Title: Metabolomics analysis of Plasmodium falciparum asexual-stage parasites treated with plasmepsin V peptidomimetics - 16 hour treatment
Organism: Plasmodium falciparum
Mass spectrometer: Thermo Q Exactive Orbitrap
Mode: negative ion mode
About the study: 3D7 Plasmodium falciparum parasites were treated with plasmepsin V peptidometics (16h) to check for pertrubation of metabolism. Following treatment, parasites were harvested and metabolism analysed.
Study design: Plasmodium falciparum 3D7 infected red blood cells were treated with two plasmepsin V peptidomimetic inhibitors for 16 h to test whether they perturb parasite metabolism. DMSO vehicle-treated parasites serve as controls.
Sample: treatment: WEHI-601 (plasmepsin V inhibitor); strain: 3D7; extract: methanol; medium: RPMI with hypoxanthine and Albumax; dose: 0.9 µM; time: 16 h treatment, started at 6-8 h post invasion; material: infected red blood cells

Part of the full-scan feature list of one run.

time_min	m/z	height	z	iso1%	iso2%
13.89	350.103	5.3e4	-	-	-
13.89	164.838	5.1e4	-	-	-
13.91	242.790	1.7e5	-	-	-
13.91	330.700	1.2e5	-	-	-
13.91	170.855	7.5e4	-	-	-
13.92	334.694	2.5e5	-	-	-
13.92	256.767	1.9e5	-	-	-
13.92	149.046	1.4e5	-	-	-
13.92	209.067	1.4e5	-	-	-
13.92	96.976	1.1e5	-	-	-
13.92	408.627	9.5e4	-	-	-
13.92	390.656	9.4e4	-	-	-
13.92	348.987	9.2e4	-	-	-
13.92	350.984	8.4e4	-	-	-
13.92	466.586	6.7e4	-	-	-
13.92	409.186	6.3e4	-	-	-
13.92	686.120	5.1e4	-	-	-
13.94	182.835	2.6e5	-	-	-
13.94	260.761	2.2e5	-	-	-
13.94	210.932	1.2e5	-	-	-
13.94	149.009	1.1e5	-	-	-
13.94	145.051	1.0e5	-	-	-
13.94	221.155	5.4e4	-	-	-
13.96	332.697	2.7e5	-	-	-
13.96	112.896	1.9e5	-	-	-
13.96	410.124	1.8e5	2	32	-
13.96	305.045	1.6e5	-	-	-
13.96	186.829	1.5e5	-	-	-
13.96	132.946	1.2e5	-	-	-
13.96	249.109	1.2e5	-	-	-
13.96	96.981	1.0e5	-	-	-
13.96	336.692	9.0e4	-	-	-
13.96	349.072	8.7e4	-	-	-
13.96	169.098	8.7e4	-	-	-
13.96	495.893	8.5e4	-	-	-
13.96	112.986	8.2e4	-	-	-
13.96	464.589	8.0e4	-	-	-
13.96	130.957	7.8e4	-	-	-
13.96	213.008	7.3e4	-	-	-
13.96	147.030	6.9e4	-	-	-
13.96	100.971	6.5e4	-	-	-
13.96	394.650	6.5e4	-	-	-
13.96	643.760	6.2e4	-	-	-
13.96	482.559	6.1e4	-	-	-
13.96	129.019	6.0e4	-	-	-
13.96	417.180	5.8e4	-	-	-
13.96	157.051	5.7e4	-	-	-
13.96	173.046	5.0e4	-	-	-
13.97	88.040	2.7e5	-	-	-
13.97	262.759	7.2e4	-	-	-
13.97	221.067	6.2e4	-	-	-
13.97	625.787	5.6e4	-	-	-
13.99	401.991	2.3e5	-	-	-
13.99	650.141	1.2e5	-	-	-
13.99	641.761	7.8e4	-	-	-
14.00	160.842	2.6e5	-	-	-
14.00	162.839	1.9e5	-	-	-
14.00	175.061	1.4e5	-	-	-
14.00	477.921	1.4e5	-	-	-
14.00	453.942	1.0e5	-	-	-
14.00	193.035	1.0e5	-	-	-
14.00	89.024	1.0e5	-	-	-
14.00	553.852	9.6e4	-	-	-
14.00	549.856	8.6e4	-	-	-
14.00	623.790	6.4e4	-	-	-
14.00	170.997	6.3e4	-	-	-
14.02	329.153	2.3e5	-	-	-
14.02	347.075	2.1e5	-	-	-
14.02	567.828	1.8e5	-	-	-
14.02	403.988	1.4e5	-	-	-
14.02	475.924	1.4e5	-	-	-
14.02	565.831	1.2e5	-	-	-
14.02	551.853	1.1e5	-	-	-
14.02	455.939	1.1e5	-	-	-
14.02	331.150	9.9e4	-	-	-
14.02	418.968	8.6e4	-	-	-
14.03	171.832	2.2e5	-	-	-
14.03	381.012	1.2e5	-	-	-
14.03	323.039	1.0e5	-	-	-
14.03	569.826	9.9e4	-	-	-
14.03	313.904	9.8e4	-	-	-
14.03	364.035	9.4e4	-	-	-
14.03	279.056	8.1e4	-	-	-
14.03	597.387	7.5e4	-	-	-
14.05	493.895	2.8e5	-	-	-
14.05	97.973	1.6e5	-	-	-
14.05	136.863	1.4e5	-	-	-
14.05	673.099	1.0e5	-	-	-
14.05	624.965	8.3e4	-	-	-
14.05	103.999	7.8e4	-	-	-
14.06	174.828	2.8e5	-	-	-
14.06	168.036	2.5e5	-	-	-
14.06	717.478	1.7e5	-	-	-
14.06	218.067	1.4e5	-	-	-
14.06	96.981	1.3e5	-	-	-
14.06	98.974	1.2e5	-	-	-
14.06	195.085	1.1e5	-	-	-
14.06	96.962	9.0e4	-	-	-
14.08	167.837	2.8e5	-	-	-
14.08	210.089	9.5e4	-	-	-
14.08	135.541	4.8e4	-	-	-
14.08	488.271	4.5e4	-	-	-
14.10	491.897	2.6e5	-	-	-
14.10	689.073	2.0e5	-	-	-
14.10	136.923	1.9e5	-	-	-
14.10	315.901	1.0e5	-	-	-
14.10	273.093	1.0e5	-	-	-
14.10	725.050	1.0e5	-	-	-
14.10	176.826	8.3e4	-	-	-
14.10	622.968	7.6e4	-	-	-
14.10	763.007	4.8e4	-	-	-
14.11	342.053	2.5e5	-	-	-
14.11	90.936	2.4e5	-	-	-
14.11	288.066	2.1e5	-	-	-
14.11	254.078	1.8e5	-	-	-
14.11	143.046	1.7e5	-	-	-
14.11	371.219	1.0e5	-	-	-
14.11	195.021	8.3e4	-	-	-
14.11	615.161	8.3e4	-	-	-
14.11	535.290	7.9e4	-	-	-
14.11	129.056	7.7e4	-	-	-
14.11	160.007	4.7e4	-	-	-
14.11	146.052	4.5e4	-	-	-
14.13	136.892	2.7e5	-	-	-
14.13	390.039	8.8e4	-	-	-
14.14	306.124	2.3e5	-	-	-
14.16	491.309	1.8e5	-	-	-
14.16	277.927	8.5e4	-	-	-
14.16	171.139	6.6e4	-	-	-
14.17	306.029	2.4e5	-	-	-
14.17	549.034	1.6e5	-	-	-
14.17	551.031	1.4e5	-	-	-
14.17	160.842	1.3e5	-	-	-
14.17	511.079	1.1e5	-	-	-
14.19	188.057	1.3e5	-	-	-
14.19	153.532	1.1e5	-	-	-
14.19	297.108	8.6e4	-	-	-
14.19	279.925	8.2e4	-	-	-
14.19	219.979	8.1e4	-	-	-
14.19	188.021	8.1e4	-	-	-
14.19	782.188	6.5e4	-	-	-
14.19	635.144	5.7e4	-	-	-
14.20	250.093	1.7e5	-	-	-
14.20	475.102	1.3e5	-	-	-
14.20	190.039	1.2e5	-	-	-
14.20	201.802	7.5e4	-	-	-
14.20	568.217	5.5e4	-	-	-
14.22	92.933	1.0e5	-	-	-
14.22	172.882	7.0e4	-	-	-
14.22	489.143	6.8e4	-	-	-
14.22	168.067	4.7e4	-	-	-
14.22	642.149	4.7e4	-	-	-
14.23	205.992	1.6e5	-	-	-
14.23	606.172	5.2e4	-	-	-
14.23	191.984	4.6e4	-	-	-
14.25	241.951	1.5e5	-	-	-
14.25	168.043	9.4e4	-	-	-
14.25	632.174	8.0e4	-	-	-
14.25	152.044	7.8e4	-	-	-
14.25	243.948	6.8e4	-	-	-
14.25	89.044	6.7e4	-	-	-
14.25	131.059	4.9e4	-	-	-
14.25	225.062	4.7e4	-	-	-
14.27	299.088	2.0e5	-	-	-
14.27	310.126	9.3e4	-	-	-
14.27	227.995	9.1e4	-	-	-
14.27	309.132	5.4e4	-	-	-
14.27	443.989	5.0e4	-	-	-
14.27	455.921	4.9e4	-	-	-
14.28	334.126	2.8e5	1	14	-
14.28	313.129	1.2e5	-	-	-
14.28	513.057	9.9e4	-	-	-
14.28	315.071	8.3e4	-	-	-
14.28	144.976	7.5e4	-	-	-
14.28	155.059	6.0e4	-	-	-
14.28	337.044	4.9e4	-	-	-
14.28	341.907	4.9e4	-	-	-
14.30	381.988	1.9e5	1	10	28
14.30	223.985	1.7e5	-	-	-
14.30	287.076	1.0e5	-	-	-
14.30	186.029	9.2e4	-	-	-
14.30	323.088	8.9e4	-	-	-
14.30	228.848	7.1e4	-	-	-
14.30	329.975	6.7e4	-	-	-
14.30	227.202	6.4e4	-	-	-
14.30	257.934	4.7e4	-	-	-
14.30	127.051	4.5e4	-	-	-
14.31	267.974	1.9e5	-	-	-
14.31	305.930	1.3e5	-	-	-
14.31	362.103	6.9e4	-	-	-
14.31	394.147	6.7e4	-	-	-
14.31	230.845	4.7e4	-	-	-
14.31	272.838	4.6e4	-	-	-
14.31	358.136	4.6e4	-	-	-
14.33	367.931	9.9e4	-	-	-
14.33	353.027	8.0e4	-	-	-
14.33	310.794	5.5e4	-	-	-
14.35	282.015	7.1e4	-	-	-
14.35	467.887	6.9e4	-	-	-
14.35	174.017	6.2e4	-	-	-
14.35	122.985	6.0e4	-	-	-
14.35	405.888	5.6e4	-	-	-
14.35	481.945	4.9e4	-	-	-
14.35	390.983	4.8e4	-	-	-
14.38	218.007	1.0e5	-	-	-
14.38	196.926	7.4e4	-	-	-
14.38	329.931	7.2e4	-	-	-
14.38	381.970	5.8e4	-	-	-
14.38	320.844	5.5e4	-	-	-
14.39	123.902	2.0e5	-	-	-
14.39	125.900	1.3e5	-	-	-
14.39	140.919	9.3e4	-	-	-
14.39	468.129	7.5e4	-	-	-
14.39	254.019	7.2e4	-	-	-
14.39	570.387	7.0e4	-	-	-
14.39	247.984	6.7e4	-	-	-
14.39	358.800	6.2e4	-	-	-
14.39	169.098	5.2e4	-	-	-
14.39	116.945	4.7e4	-	-	-
14.39	157.051	4.6e4	-	-	-
14.41	246.062	1.1e5	-	-	-
14.41	142.917	8.8e4	-	-	-
14.41	115.077	5.4e4	-	-	-
14.41	414.983	4.5e4	-	-	-
14.42	304.115	1.9e5	1	9	-
14.42	181.072	6.7e4	-	-	-
14.42	367.068	4.8e4	-	-	-
14.44	110.985	1.5e5	-	-	-
14.44	757.426	7.7e4	-	-	-
14.44	233.103	6.0e4	-	-	-
14.46	261.073	1.6e5	-	-	-
14.46	515.792	7.0e4	-	-	-
14.46	759.698	6.2e4	-	-	-
14.46	443.852	5.9e4	-	-	-
14.46	636.688	5.6e4	-	-	-
14.46	377.027	5.3e4	-	-	-
14.46	118.964	5.2e4	-	-	-
14.46	405.896	4.6e4	-	-	-
14.46	116.972	4.5e4	-	-	-
14.49	146.062	1.8e5	-	-	-
14.49	379.879	6.1e4	-	-	-
14.49	339.071	5.5e4	-	-	-
14.49	528.903	4.5e4	-	-	-
14.50	228.081	1.6e5	-	-	-
14.50	759.426	9.6e4	-	-	-
14.52	534.256	1.6e5	-	-	-
14.52	223.994	1.1e5	-	-	-
14.52	390.992	7.2e4	-	-	-
14.52	300.860	6.8e4	-	-	-
14.52	606.399	5.6e4	-	-	-
14.52	285.050	5.2e4	-	-	-
14.54	459.826	2.5e5	-	-	-
14.54	146.026	2.1e5	-	-	-
14.54	544.878	2.0e5	1	23	-
14.54	125.018	1.7e5	-	-	-
14.54	629.932	1.5e5	-	-	-
14.54	305.940	1.4e5	-	-	-
14.54	559.783	1.3e5	-	-	-
14.54	744.794	8.9e4	-	-	-
14.54	129.019	7.0e4	-	-	-
14.54	776.987	6.1e4	-	-	-
14.54	294.179	5.4e4	-	-	-
14.55	554.020	2.0e5	1	22	25
14.55	241.966	1.9e5	-	-	-
14.55	377.880	1.6e5	-	-	-
14.55	326.110	1.3e5	-	-	-
14.55	423.868	1.1e5	-	-	-
14.55	729.890	7.9e4	-	-	-
14.55	240.972	7.2e4	-	-	-
14.55	600.846	5.3e4	-	-	-
14.55	361.907	5.1e4	-	-	-
14.55	814.943	4.9e4	-	-	-
14.55	116.950	4.7e4	-	-	-
14.57	321.131	2.4e5	1	9	-
14.57	506.922	2.2e5	-	-	-
14.57	166.023	2.1e5	-	-	-
14.57	591.976	1.5e5	1	31	29
14.57	516.064	1.1e5	-	-	-
14.57	461.824	1.0e5	-	-	-
14.57	646.834	7.1e4	-	-	-
14.57	256.236	6.1e4	-	-	-
14.57	131.035	6.0e4	-	-	-
14.57	739.029	5.3e4	-	-	-
14.57	631.931	5.0e4	-	-	-
14.57	202.004	4.9e4	-	-	-
14.57	171.066	4.9e4	-	-	-
14.57	767.847	4.7e4	-	-	-
14.57	529.041	4.5e4	-	-	-
14.58	740.501	2.7e5	-	-	-
14.58	521.826	1.5e5	-	-	-
14.58	644.837	1.2e5	-	-	-
14.58	824.555	1.0e5	1	52	-
14.58	659.740	9.3e4	-	-	-
14.58	508.921	9.1e4	-	-	-
14.58	606.880	8.7e4	-	-	-
14.58	621.784	8.5e4	-	-	-
14.58	523.825	7.9e4	-	-	-
14.58	383.914	6.9e4	-	-	-
14.58	721.741	6.6e4	-	-	-
14.58	682.799	6.6e4	-	-	-
14.58	867.803	5.7e4	-	-	-
14.58	386.130	5.2e4	-	-	-
14.58	353.037	4.8e4	-	-	-
14.58	623.782	4.6e4	-	-	-
14.58	483.871	4.5e4	-	-	-
14.60	146.036	2.9e5	-	-	-
14.60	168.028	2.4e5	-	-	-
14.60	146.030	2.2e5	-	-	-
14.60	147.043	1.8e5	-	-	-
14.60	546.877	1.1e5	-	-	-
14.60	462.933	9.4e4	-	-	-
14.60	146.072	8.8e4	-	-	-
14.60	130.087	6.5e4	-	-	-
14.60	119.050	6.2e4	-	-	-
14.60	284.268	5.8e4	-	-	-
14.60	746.791	4.7e4	-	-	-
14.61	300.049	9.8e4	-	-	-
14.61	597.739	7.2e4	-	-	-
14.61	561.781	6.4e4	-	-	-
14.63	211.001	1.9e5	-	-	-
14.63	161.046	1.5e5	-	-	-
14.63	364.065	7.7e4	-	-	-
14.63	149.046	7.4e4	-	-	-
14.63	690.951	5.2e4	-	-	-
14.65	193.035	1.2e5	-	-	-
14.65	101.024	8.2e4	-	-	-
14.66	590.992	7.1e4	-	-	-
14.66	553.035	4.7e4	-	-	-
14.68	368.027	2.1e5	1	10	-
14.68	405.982	1.9e5	-	-	-
14.68	143.035	8.5e4	-	-	-
14.68	505.938	7.9e4	-	-	-
14.68	605.896	6.9e4	-	-	-
14.68	705.854	4.7e4	-	-	-
14.69	89.024	1.4e5	-	-	-
14.69	385.146	1.3e5	-	-	-
14.69	119.035	8.0e4	-	-	-
14.69	543.895	5.8e4	-	-	-
14.71	679.505	9.4e4	-	-	-
14.73	823.568	1.4e5	-	-	-
14.73	113.024	1.0e5	-	-	-
14.73	158.970	4.5e4	-	-	-
14.74	145.073	1.6e5	-	-	-
14.74	145.043	1.2e5	-	-	-
14.74	560.796	4.5e4	-	-	-
14.76	376.896	1.2e5	-	-	-
14.76	227.008	9.8e4	-	-	-
14.76	444.931	6.2e4	-	-	-
14.76	514.809	5.8e4	-	-	-
14.76	145.088	5.3e4	-	-	-
14.76	239.988	5.2e4	-	-	-
14.77	404.999	1.6e5	-	-	-
14.77	720.757	7.9e4	-	-	-
14.77	109.041	7.6e4	-	-	-
14.77	758.714	5.6e4	-	-	-
14.77	566.956	4.8e4	-	-	-
14.79	382.931	2.0e5	-	-	-
14.79	482.887	1.1e5	-	-	-
14.79	167.044	1.0e5	-	-	-
14.79	522.841	6.4e4	-	-	-
14.79	223.010	6.2e4	-	-	-
14.79	193.065	5.8e4	-	-	-
14.79	484.885	4.7e4	-	-	-
14.80	367.043	1.8e5	-	-	-
14.80	458.842	1.6e5	-	-	-
14.80	240.982	1.3e5	-	-	-
14.80	741.503	9.3e4	-	-	-
14.80	97.984	7.4e4	-	-	-
14.80	504.954	7.3e4	-	-	-
14.80	658.755	7.1e4	-	-	-
14.80	460.841	7.0e4	-	-	-
14.80	378.895	6.4e4	-	-	-
14.80	596.755	5.5e4	-	-	-
14.82	520.842	1.8e5	-	-	-
14.82	620.800	1.1e5	-	-	-
14.82	125.036	8.9e4	-	-	-
14.82	582.843	8.7e4	-	-	-
14.82	882.717	6.3e4	-	-	-
14.82	304.956	6.0e4	-	-	-
14.82	604.911	4.9e4	-	-	-
14.83	558.799	6.9e4	-	-	-
14.83	384.929	5.2e4	-	-	-
14.85	116.956	1.7e5	-	-	-
14.85	316.055	1.0e5	-	-	-
14.85	354.011	9.9e4	-	-	-
14.85	820.712	6.0e4	-	-	-
14.85	622.798	4.9e4	-	-	-
14.87	391.967	7.2e4	-	-	-
14.87	487.100	5.9e4	-	-	-
14.88	491.924	4.8e4	-	-	-
14.90	507.810	7.3e4	-	-	-
14.90	132.041	7.1e4	-	-	-
14.90	547.765	6.1e4	-	-	-
14.90	145.039	5.3e4	-	-	-
14.90	116.943	5.1e4	-	-	-
14.91	88.040	1.5e5	-	-	-
14.91	115.004	1.3e5	-	-	-
14.91	501.777	5.6e4	-	-	-
14.93	445.810	1.4e5	-	-	-
14.93	467.014	5.7e4	-	-	-
